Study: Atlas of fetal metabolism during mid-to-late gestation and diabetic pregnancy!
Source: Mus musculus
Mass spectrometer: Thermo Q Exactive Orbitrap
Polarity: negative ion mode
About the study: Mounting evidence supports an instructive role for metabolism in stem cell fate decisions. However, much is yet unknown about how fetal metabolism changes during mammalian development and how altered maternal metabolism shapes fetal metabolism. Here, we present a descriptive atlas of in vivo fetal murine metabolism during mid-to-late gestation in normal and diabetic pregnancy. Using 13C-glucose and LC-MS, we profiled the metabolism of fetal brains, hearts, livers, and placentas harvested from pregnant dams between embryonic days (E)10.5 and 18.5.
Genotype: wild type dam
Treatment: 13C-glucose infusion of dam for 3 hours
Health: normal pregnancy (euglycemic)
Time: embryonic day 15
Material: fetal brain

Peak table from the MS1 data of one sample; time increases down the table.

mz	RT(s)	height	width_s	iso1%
281.2673	641	1.2e4	99	-
112.0107	645	1.8e5	24	-
196.0357	645	1.7e5	31	9
182.9556	645	1.3e5	100	-
113.0140	645	1.1e5	31	-
604.0683	645	8.9e4	21	46
87.0072	645	8.5e4	38	-
213.0007	645	7.4e4	27	-
230.9989	645	6.6e4	24	-
212.9884	645	6.1e4	27	-
606.0746	645	3.4e4	17	-
114.0174	645	3.0e4	31	-
607.0781	645	2.9e4	17	-
88.0105	645	2.8e4	27	-
215.0079	645	2.5e4	21	-
214.9950	645	2.5e4	21	-
310.9779	645	2.4e4	21	-
213.9920	645	2.4e4	17	-
610.0886	645	2.3e4	17	-
233.0057	645	2.1e4	21	-
247.0090	645	2.1e4	24	-
526.9252	645	2.1e4	14	-
232.0021	645	1.9e4	24	-
180.5205	645	1.8e4	24	-
300.9494	645	1.6e4	31	-
182.5085	645	1.6e4	24	-
246.9765	645	1.5e4	21	-
198.9166	645	1.5e4	100	-
262.0563	648	1.3e5	24	14
190.9473	648	1.0e5	17	-
366.0256	648	9.4e4	17	-
192.9554	648	4.0e4	21	-
193.0162	648	3.8e4	24	-
190.9825	648	2.7e4	24	-
234.9829	648	2.6e4	24	-
308.9777	648	2.3e4	44	-
214.0040	648	2.2e4	27	-
191.0328	648	2.0e4	27	-
252.9811	648	1.9e4	31	-
193.0551	648	1.6e4	27	-
176.9348	651	3.0e4	97	-
167.9430	651	1.4e4	96	-
175.0236	655	1.4e5	24	-
205.0341	655	9.0e4	20	-
345.0081	655	5.0e4	30	-
404.1300	655	3.7e4	20	-
182.9813	655	3.4e4	31	-
341.9979	655	3.2e4	34	-
244.0456	655	3.0e4	24	-
260.8917	655	1.9e4	96	-
161.9925	655	1.3e4	97	-
481.9759	658	1.3e5	31	12
360.9700	658	4.2e4	62	-
525.0178	658	3.1e4	17	-
128.0704	658	3.0e4	34	-
238.9096	658	2.0e4	86	-
187.1440	658	1.8e4	21	-
330.9009	658	1.6e4	58	-
260.4742	658	1.5e4	17	-
278.9200	658	1.5e4	110	-
264.9748	658	1.4e4	24	-
348.9115	658	1.2e4	48	-
182.9555	661	1.1e5	69	-
252.9237	661	6.6e4	83	-
249.1444	661	6.1e4	21	-
251.4691	661	5.9e4	31	26
503.9430	661	2.7e4	24	-
220.8989	661	1.6e4	106	-
356.8971	661	1.6e4	93	-
304.0603	665	2.3e5	20	9
94.9916	665	7.9e4	37	-
370.0197	665	5.9e4	24	-
286.0674	665	4.4e4	17	-
189.1236	665	4.2e4	24	-
326.0596	665	3.9e4	17	-
191.0459	665	3.5e4	34	-
402.0549	665	3.3e4	17	-
328.0576	665	1.9e4	110	-
338.0480	665	1.8e4	24	-
234.9128	665	1.7e4	96	-
348.0417	665	1.4e4	14	-
464.0721	668	1.1e5	20	49
248.0228	668	7.9e4	27	27
231.5324	668	7.7e4	20	49
484.0477	668	6.9e4	17	49
204.0323	668	2.4e4	31	-
486.0541	668	2.2e4	17	-
506.0287	668	1.8e4	13	-
269.5178	668	1.8e4	14	-
134.9241	668	1.4e4	89	-
560.0421	668	1.3e4	13	-
211.1054	668	1.2e4	17	-
171.9993	668	1.2e4	34	-
131.0812	672	1.3e5	27	12
422.0866	672	1.2e5	17	26
305.0473	672	3.5e4	27	-
251.0405	672	2.0e4	24	-
161.0077	672	1.8e4	31	-
308.5063	672	1.3e4	17	-
444.0684	672	1.2e4	14	-
116.9816	675	3.3e4	24	-
386.0329	675	2.3e4	24	-
139.0057	675	2.3e4	73	-
170.9957	678	1.4e5	96	-
432.1247	678	2.6e4	20	-
247.9629	678	1.8e4	14	-
361.1496	678	1.4e4	96	-
240.8701	682	2.4e5	31	-
236.8696	682	9.3e4	28	-
318.8474	682	5.6e4	28	-
196.9277	682	3.9e4	103	-
160.8913	682	3.6e4	31	-
192.9184	682	3.5e4	103	-
156.8936	682	2.8e4	31	-
161.8927	682	2.6e4	24	-
317.8476	682	2.4e4	24	-
164.8942	682	2.2e4	34	-
314.8472	682	2.0e4	31	-
158.8918	682	1.8e4	31	-
238.8693	685	1.9e5	28	-
237.8704	685	1.7e5	28	-
234.8714	685	1.5e5	28	-
183.0292	685	1.3e5	65	-
239.8707	685	1.0e5	28	-
242.8721	685	9.8e4	24	-
158.9427	685	8.6e4	110	-
224.9148	685	6.0e4	96	-
162.8921	685	5.6e4	31	-
315.8477	685	4.4e4	24	-
316.8466	685	3.8e4	28	-
159.8927	685	3.3e4	28	-
312.8486	685	2.9e4	28	-
310.9014	685	2.9e4	73	-
208.9338	685	2.8e4	79	-
343.0626	685	2.8e4	83	-
94.9688	685	2.3e4	59	-
174.9167	685	1.8e4	117	-
320.8500	685	1.7e4	28	-
94.9554	685	1.5e4	31	-
302.0511	689	5.4e4	18	-
136.9607	689	4.8e4	209	-
411.0888	689	4.3e4	59	-
202.9419	689	1.3e4	65	-
579.0256	692	2.4e5	21	28
182.9356	692	1.3e5	34	-
168.9898	692	3.8e4	24	-
218.0298	692	3.2e4	17	-
404.1299	692	2.3e4	17	-
585.0456	692	2.2e4	21	-
622.9900	692	1.7e4	14	-
497.0642	696	8.2e4	17	17
85.0281	696	7.6e4	31	-
582.0356	696	3.7e4	17	-
601.0082	696	3.6e4	21	-
289.0094	696	2.1e4	17	-
519.0461	696	1.5e4	14	-
182.9297	699	5.0e4	76	-
336.8976	699	3.3e4	96	30
187.1193	699	2.1e4	28	-
273.8904	699	1.3e4	38	-
521.9819	703	1.8e5	28	13
182.9908	703	1.3e5	52	-
182.8954	703	9.6e4	93	-
271.4723	703	4.7e4	28	25
279.0722	703	3.0e4	24	-
199.1052	703	2.5e4	24	-
230.9854	703	1.5e4	340	-
94.9824	703	1.3e4	83	-
305.0696	703	1.3e4	21	-
159.1126	706	1.2e5	28	-
543.9496	706	9.9e4	31	27
220.9354	706	3.1e4	99	-
286.0126	706	2.9e4	100	-
333.0784	706	2.6e4	24	-
184.9687	706	2.1e4	79	-
243.0955	706	1.8e4	21	-
174.9609	706	1.5e4	66	-
565.9326	706	1.4e4	28	-
301.0540	706	1.3e4	14	-
200.9409	706	1.3e4	93	-
234.9318	706	1.2e4	76	-
265.0777	706	1.2e4	24	-
182.9763	710	3.5e4	348	-
196.8939	710	2.6e4	41	-
194.8949	710	2.1e4	21	-
116.9221	710	1.7e4	31	-
292.8907	710	1.5e4	83	-
136.9482	713	2.8e4	124	-
116.8934	713	2.7e4	38	-
116.9128	713	2.5e4	28	-
312.0106	713	2.3e4	79	-
194.9769	713	2.3e4	45	-
236.9207	713	2.1e4	96	-
264.9077	713	2.1e4	89	-
258.9028	713	1.3e4	83	-
297.9165	713	1.3e4	69	-
274.9058	713	1.3e4	89	-
122.9662	717	1.8e5	96	-
290.8933	717	7.2e4	41	-
350.8597	717	6.1e4	45	27
